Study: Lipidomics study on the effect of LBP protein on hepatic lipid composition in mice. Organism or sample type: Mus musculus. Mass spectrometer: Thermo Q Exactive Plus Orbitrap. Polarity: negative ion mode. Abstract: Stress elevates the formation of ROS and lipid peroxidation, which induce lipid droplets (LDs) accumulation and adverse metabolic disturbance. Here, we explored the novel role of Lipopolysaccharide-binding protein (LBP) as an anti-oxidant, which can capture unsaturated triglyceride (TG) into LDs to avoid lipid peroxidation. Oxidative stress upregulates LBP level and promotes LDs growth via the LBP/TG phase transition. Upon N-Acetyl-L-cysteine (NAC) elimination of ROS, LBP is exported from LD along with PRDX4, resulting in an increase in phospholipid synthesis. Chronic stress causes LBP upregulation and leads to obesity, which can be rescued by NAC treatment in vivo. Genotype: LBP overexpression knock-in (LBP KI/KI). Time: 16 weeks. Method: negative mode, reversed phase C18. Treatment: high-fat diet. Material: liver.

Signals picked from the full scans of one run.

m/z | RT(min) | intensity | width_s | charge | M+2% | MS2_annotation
262.767 | 0.85 | 3.1e5 | 6 | - | - |
257.817 | 0.87 | 1.7e6 | 4 | - | - |
255.820 | 0.87 | 1.6e6 | 4 | - | - |
219.843 | 0.87 | 6.0e5 | 4 | - | - |
207.835 | 0.90 | 1.4e6 | 5 | - | - |
205.838 | 0.90 | 1.3e6 | 5 | - | - |
539.135 | 0.90 | 5.8e5 | 6 | - | - |
209.832 | 0.90 | 4.6e5 | 5 | - | - |
594.238 | 0.90 | 4.3e5 | 6 | - | - |
377.083 | 0.92 | 3.3e7 | 7 | 1 | 29 |
466.120 | 0.92 | 2.4e7 | 6 | 1 | - |
245.041 | 0.92 | 1.2e7 | 7 | 1 | 11 |
408.080 | 0.92 | 2.0e6 | 6 | - | - |
330.044 | 0.92 | 1.8e6 | 6 | - | - |
337.075 | 0.92 | 1.7e6 | 6 | - | - |
360.069 | 0.92 | 1.4e6 | 7 | - | - |
337.042 | 0.92 | 1.3e6 | 6 | - | - |
300.037 | 0.92 | 1.1e6 | 6 | - | - |
249.020 | 0.92 | 1.1e6 | 8 | - | - |
254.980 | 0.92 | 8.8e5 | 6 | - | - |
376.099 | 0.92 | 7.7e5 | 6 | - | - |
231.930 | 0.92 | 7.3e5 | 7 | - | - |
417.998 | 0.92 | 7.1e5 | 5 | - | - |
370.972 | 0.92 | 6.2e5 | 5 | - | - |
411.106 | 0.92 | 6.2e5 | 6 | - | - |
465.137 | 0.92 | 6.1e5 | 5 | - | - |
272.998 | 0.92 | 6.0e5 | 8 | - | - |
325.105 | 0.92 | 5.0e5 | 6 | - | - |
328.960 | 0.92 | 4.0e5 | 6 | - | - |
344.934 | 0.92 | 3.3e5 | 6 | - | - |
283.066 | 0.93 | 8.7e6 | 7 | 1 | - |
271.002 | 0.93 | 6.7e6 | 8 | - | - |
392.086 | 0.93 | 3.1e6 | 7 | - | - |
228.049 | 0.93 | 3.0e6 | 7 | - | - |
341.106 | 0.93 | 1.5e6 | 10 | 1 | - |
286.058 | 0.93 | 1.1e6 | 8 | - | - |
512.265 | 0.93 | 7.2e5 | 6 | - | - |
217.081 | 0.93 | 7.1e5 | 7 | - | - |
364.089 | 0.93 | 6.7e5 | 6 | - | - |
433.972 | 0.93 | 6.7e5 | 7 | - | - |
347.072 | 0.93 | 6.4e5 | 7 | - | - |
296.615 | 0.93 | 5.4e5 | 7 | - | - |
268.068 | 0.93 | 4.2e5 | 7 | - | - |
301.545 | 0.93 | 3.9e5 | 13 | - | - |
237.090 | 0.93 | 3.8e5 | 6 | - | - |
376.133 | 0.93 | 3.8e5 | 5 | - | - |
215.031 | 0.95 | 1.2e8 | 7 | 1 | 34 |
279.037 | 0.95 | 8.3e7 | 6 | 1 | 32 |
267.072 | 0.95 | 5.9e7 | 7 | 1 | - |
243.060 | 0.95 | 2.6e7 | 8 | 1 | 1 |
226.994 | 0.95 | 2.1e7 | 6 | - | - |
256.057 | 0.95 | 1.7e7 | 7 | 1 | 32 |
368.074 | 0.95 | 1.2e7 | 7 | 1 | - |
228.992 | 0.95 | 7.0e6 | 6 | 1 | - |
303.048 | 0.95 | 5.3e6 | 6 | 1 | 34 |
247.057 | 0.95 | 1.8e6 | 6 | - | - |
275.052 | 0.95 | 1.7e6 | 7 | - | - |
217.046 | 0.95 | 1.1e6 | 7 | - | - |
306.056 | 0.95 | 7.3e5 | 4 | - | - |
429.123 | 0.95 | 6.5e5 | 11 | - | - |
302.064 | 0.95 | 6.1e5 | 7 | - | - |
277.049 | 0.95 | 5.8e5 | 4 | - | - |
288.973 | 0.95 | 5.7e5 | 8 | - | - |
249.054 | 0.95 | 5.5e5 | 6 | - | - |
491.930 | 0.95 | 5.0e5 | 4 | - | - |
276.039 | 0.95 | 4.3e5 | 3 | - | - |
334.078 | 0.95 | 3.9e5 | 6 | - | - |
220.063 | 0.95 | 3.7e5 | 4 | - | - |
323.086 | 0.95 | 3.6e5 | 8 | - | - |
404.101 | 0.95 | 3.5e5 | 6 | - | - |
381.108 | 0.95 | 3.4e5 | 9 | - | - |
514.281 | 0.97 | 1.4e7 | 7 | 1 | 4 |
218.101 | 0.97 | 7.4e6 | 6 | 1 | - |
256.044 | 0.97 | 6.1e6 | 9 | 1 | - |
269.042 | 0.97 | 4.5e6 | 4 | - | - |
286.976 | 0.97 | 4.1e6 | 8 | - | - |
208.984 | 0.97 | 4.0e6 | 4 | - | - |
387.112 | 0.97 | 3.1e6 | 9 | 1 | - |
357.053 | 0.97 | 2.4e6 | 4 | - | - |
305.010 | 0.97 | 2.1e6 | 4 | - | - |
271.038 | 0.97 | 1.3e6 | 4 | - | - |
282.082 | 0.97 | 7.4e5 | 7 | - | - |
414.067 | 0.97 | 6.2e5 | 8 | - | - |
325.030 | 0.97 | 5.5e5 | 6 | - | - |
430.041 | 0.97 | 5.3e5 | 7 | - | - |
341.004 | 0.97 | 4.9e5 | 8 | - | - |
598.243 | 0.97 | 4.2e5 | 9 | - | - |
249.061 | 0.97 | 3.7e5 | 6 | - | - |
374.219 | 0.97 | 3.7e5 | 4 | - | - |
398.164 | 0.97 | 3.5e5 | 6 | - | - |
496.271 | 0.97 | 3.1e5 | 10 | - | - |
367.103 | 0.99 | 1.2e7 | 5 | 1 | 2 |
304.069 | 0.99 | 3.4e6 | 5 | - | - |
366.106 | 0.99 | 3.3e6 | 5 | - | - |
498.286 | 0.99 | 3.1e6 | 12 | 1 | - |
293.047 | 0.99 | 2.7e6 | 4 | - | - |
289.066 | 0.99 | 2.5e6 | 8 | - | - |
308.097 | 0.99 | 2.1e6 | 5 | - | - |
345.095 | 0.99 | 1.7e6 | 8 | - | - |
302.099 | 0.99 | 1.4e6 | 12 | - | - |
242.078 | 0.99 | 1.4e6 | 12 | - | - |
335.059 | 0.99 | 1.3e6 | 8 | - | - |
214.047 | 0.99 | 1.2e6 | 9 | - | - |
351.032 | 0.99 | 1.1e6 | 9 | - | - |
471.073 | 0.99 | 7.5e5 | 9 | - | - |
221.065 | 0.99 | 6.0e5 | 13 | - | - |
455.099 | 0.99 | 5.0e5 | 11 | - | - |
337.093 | 0.99 | 4.9e5 | 5 | - | - |
582.269 | 0.99 | 4.2e5 | 9 | - | - |
313.994 | 0.99 | 3.8e5 | 6 | - | - |
264.026 | 0.99 | 3.8e5 | 7 | - | - |
215.089 | 0.99 | 3.4e5 | 9 | - | - |
386.128 | 0.99 | 3.3e5 | 11 | - | - |
333.092 | 1.01 | 7.9e6 | 6 | 1 | - |
211.080 | 1.01 | 2.5e6 | 12 | - | - |
277.072 | 1.01 | 2.5e6 | 9 | - | - |
298.112 | 1.01 | 2.5e6 | 5 | - | - |
431.138 | 1.01 | 1.9e6 | 7 | - | - |
225.060 | 1.01 | 1.7e6 | 7 | - | - |
323.096 | 1.01 | 1.2e6 | 5 | - | - |
328.105 | 1.01 | 1.2e6 | 5 | - | - |
281.049 | 1.01 | 9.9e5 | 4 | - | - |
266.086 | 1.01 | 9.2e5 | 6 | - | - |
344.133 | 1.01 | 8.3e5 | 4 | - | - |
207.967 | 1.01 | 7.2e5 | 7 | - | - |
284.097 | 1.01 | 6.7e5 | 4 | - | - |
276.075 | 1.01 | 6.5e5 | 9 | - | - |
220.081 | 1.01 | 6.3e5 | 10 | - | - |
202.107 | 1.01 | 5.1e5 | 7 | - | - |
209.065 | 1.01 | 4.6e5 | 9 | - | - |
339.139 | 1.01 | 4.0e5 | 4 | - | - |
269.086 | 1.03 | 8.0e7 | 6 | 1 | 2 |
310.112 | 1.03 | 6.9e6 | 7 | 1 | - |
236.019 | 1.03 | 2.8e6 | 6 | - | - |
263.039 | 1.03 | 2.6e6 | 7 | - | - |
283.101 | 1.03 | 1.6e6 | 6 | - | - |
251.993 | 1.03 | 1.3e6 | 9 | - | - |
307.082 | 1.03 | 1.1e6 | 6 | - | - |
299.096 | 1.03 | 9.1e5 | 6 | - | - |
219.013 | 1.03 | 6.1e5 | 7 | - | - |
271.101 | 1.03 | 5.5e5 | 6 | - | - |
301.112 | 1.03 | 4.4e5 | 5 | - | - |
230.063 | 1.05 | 9.2e5 | 9 | 1 | - |
364.867 | 1.05 | 4.3e5 | 23 | - | - |
359.915 | 1.05 | 4.2e5 | 6 | - | - |
277.121 | 1.05 | 4.0e5 | 5 | - | - |
239.127 | 1.05 | 3.4e5 | 23 | - | - |
264.933 | 1.05 | 3.4e5 | 19 | - | - |
427.902 | 1.05 | 3.2e5 | 8 | - | - |
201.036 | 1.07 | 7.4e6 | 10 | 1 | - |
242.174 | 1.07 | 9.5e5 | 10 | 1 | - |
215.051 | 1.07 | 4.7e5 | 13 | - | - |
280.906 | 1.07 | 3.8e5 | 24 | - | - |
217.010 | 1.09 | 2.4e6 | 21 | 1 | - |
348.893 | 1.12 | 3.7e5 | 19 | - | - |
324.932 | 1.14 | 3.1e5 | 21 | - | - |
464.273 | 1.16 | 7.6e5 | 11 | 1 | - |
420.248 | 1.18 | 3.7e5 | 11 | 1 | - |
408.893 | 1.18 | 3.1e5 | 24 | - | - |
221.010 | 1.21 | 8.3e5 | 5 | - | - |
309.169 | 1.23 | 3.4e5 | 12 | 1 | - |
265.146 | 1.25 | 1.0e6 | 11 | 1 | - |
293.174 | 1.25 | 8.9e5 | 11 | 1 | - | C17H25O4-
666.056 | 1.37 | 4.3e5 | 12 | 1 | 15 |
311.167 | 1.39 | 5.6e5 | 12 | 1 | 7 |
619.286 | 1.41 | 3.7e6 | 12 | 1 | - | LPI 20:4, C29H49O12P [M-H]-
544.265 | 1.43 | 1.1e6 | 17 | 1 | 7 | C26H44NO9P [M-H]-
325.182 | 1.55 | 9.2e5 | 12 | 1 | - |
507.269 | 1.55 | 6.8e5 | 13 | 1 | 6 |
621.298 | 1.55 | 4.6e5 | 20 | 1 | - |
612.327 | 1.57 | 5.9e6 | 12 | 1 | 7 | LPC 22:6, C30H50NO7P [M+HCOO]-
672.288 | 1.61 | 3.6e5 | 13 | 1 | 18 |
588.327 | 1.63 | 1.3e7 | 12 | 1 | 6 | LPC 20:4, C28H50NO7P [M+HCOO]-
524.275 | 1.63 | 5.7e6 | 12 | 1 | 6 |
538.311 | 1.65 | 1.6e6 | 12 | 1 | 6 |
656.315 | 1.65 | 5.3e5 | 13 | 1 | 8 | C30H52NNaO11P-
500.275 | 1.70 | 9.1e6 | 12 | 1 | 5 |
564.327 | 1.70 | 7.9e6 | 12 | 1 | 7 | LPC 18:2, C26H50NO7P [M+HCOO]-
362.235 | 1.70 | 7.7e5 | 11 | 1 | - |
571.286 | 1.70 | 7.1e5 | 12 | 1 | 8 | LPI 16:0, C25H49O12P [M-H]-
568.263 | 1.70 | 5.5e5 | 15 | - | - |
450.260 | 1.70 | 4.1e5 | 11 | 1 | - | LPE 16:1, C21H42NO7P [M-H]-
339.197 | 1.72 | 8.7e5 | 12 | 1 | - |
509.285 | 1.74 | 1.2e6 | 12 | 1 | - |
632.315 | 1.74 | 3.7e5 | 15 | - | - | C28H52NNaO11P-
476.275 | 1.76 | 1.2e6 | 15 | 1 | 6 | LPE 18:2, C23H44NO7P [M-H]-
388.250 | 1.76 | 8.6e5 | 11 | 1 | - |
483.270 | 1.76 | 8.0e5 | 11 | 1 | 6 | LPG 16:0, C22H45O9P [M-H]-
597.301 | 1.76 | 7.0e5 | 12 | 1 | - | LPI 18:1, C27H51O12P [M-H]-
215.031 | 1.79 | 6.3e5 | 64 | 1 | 32 |
590.343 | 1.83 | 1.8e6 | 12 | 1 | 6 | LPC 20:3, C28H52NO7P [M+HCOO]-
218.980 | 1.90 | 5.9e5 | 77 | - | - |
316.737 | 1.92 | 9.6e5 | 19 | - | - |
318.735 | 1.92 | 4.1e5 | 20 | - | - |
540.278 | 2.03 | 3.8e5 | 12 | - | - |
624.288 | 2.06 | 9.3e5 | 11 | 1 | 14 |
670.285 | 2.06 | 7.5e5 | 12 | 1 | 10 |
738.272 | 2.06 | 4.0e5 | 14 | 1 | - |
619.336 | 2.06 | 3.4e5 | 11 | - | - |
540.327 | 2.08 | 5.9e7 | 12 | 1 | 6 |
